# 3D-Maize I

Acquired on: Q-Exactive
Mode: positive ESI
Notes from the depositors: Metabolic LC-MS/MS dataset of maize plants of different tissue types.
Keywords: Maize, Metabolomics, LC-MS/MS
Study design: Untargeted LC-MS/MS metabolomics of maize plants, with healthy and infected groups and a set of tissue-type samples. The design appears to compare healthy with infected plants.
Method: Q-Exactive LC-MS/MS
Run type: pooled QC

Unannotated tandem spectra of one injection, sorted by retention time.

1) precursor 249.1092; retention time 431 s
Peak m/z	Relative intensity
87.045	574
90.978	194
137.084	745
160.193	173
161.071	290
161.084	999
162.088	240
165.116	156
179.095	680
205.160	199
220.124	220
221.995	180

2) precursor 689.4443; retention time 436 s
Peak m/z	Relative intensity
85.020	19
564.579	25
689.444	999

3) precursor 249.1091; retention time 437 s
Peak m/z	Relative intensity
87.045	188
95.062	219
110.073	210
111.045	166
124.088	173
137.084	687
161.084	999
163.099	223
177.900	200
179.094	372
219.960	170
221.996	236
228.182	154
233.959	150

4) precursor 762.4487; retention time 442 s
Peak m/z	Relative intensity
83.083	41
83.087	227
83.995	36
89.060	40
90.978	43
95.017	215
101.097	511
118.873	55
123.049	48
147.049	82
189.132	76
217.129	71
226.953	46
237.142	40
251.985	41
282.140	42
289.219	999
290.226	186
374.462	50
634.209	42

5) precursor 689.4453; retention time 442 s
Peak m/z	Relative intensity
81.111	16
128.687	20
150.744	16
168.579	17
260.869	20
689.444	999

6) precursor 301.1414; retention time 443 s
Peak m/z	Relative intensity
81.071	109
86.961	62
90.973	61
90.978	268
95.087	92
103.040	97
113.060	999
148.984	234
161.135	69
163.000	91
184.982	86
203.182	75
217.085	73
233.079	70
239.203	136
301.144	881

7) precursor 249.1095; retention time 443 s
Peak m/z	Relative intensity
81.071	151
87.045	658
90.978	353
97.067	136
101.062	217
110.072	321
112.089	176
125.084	195
137.084	260
146.825	167
161.084	999
163.099	150
179.095	345
249.113	949

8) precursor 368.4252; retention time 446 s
Peak m/z	Relative intensity
81.071	19
83.058	15
87.045	41
90.978	104
95.086	26
109.102	34
148.983	27
158.966	25
301.180	27
324.331	35
327.230	137
335.299	21
353.348	20
368.425	999

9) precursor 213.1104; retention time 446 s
Peak m/z	Relative intensity
87.045	78
88.077	87
91.056	200
104.096	44
107.051	179
108.082	101
109.950	55
110.072	55
121.967	68
122.073	63
125.957	43
129.049	158
130.968	74
132.057	197
132.966	65
133.064	64
141.068	56
145.044	220
146.073	53
159.068	54
160.832	45
171.069	53
172.078	329
173.082	586
174.079	53
174.092	223
187.099	87
190.004	530
191.012	141
192.004	260
192.022	999
195.134	57
197.113	87
213.110	484

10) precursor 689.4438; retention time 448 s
Peak m/z	Relative intensity
81.924	18
90.977	21
347.881	19
495.198	19
497.262	21
612.830	21
689.445	999

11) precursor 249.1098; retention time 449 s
Peak m/z	Relative intensity
87.045	719
95.086	191
110.073	238
137.083	238
161.084	999
179.094	442
236.261	181
240.237	163
249.113	965

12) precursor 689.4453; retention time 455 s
Peak m/z	Relative intensity
90.978	78
470.794	41
689.446	999
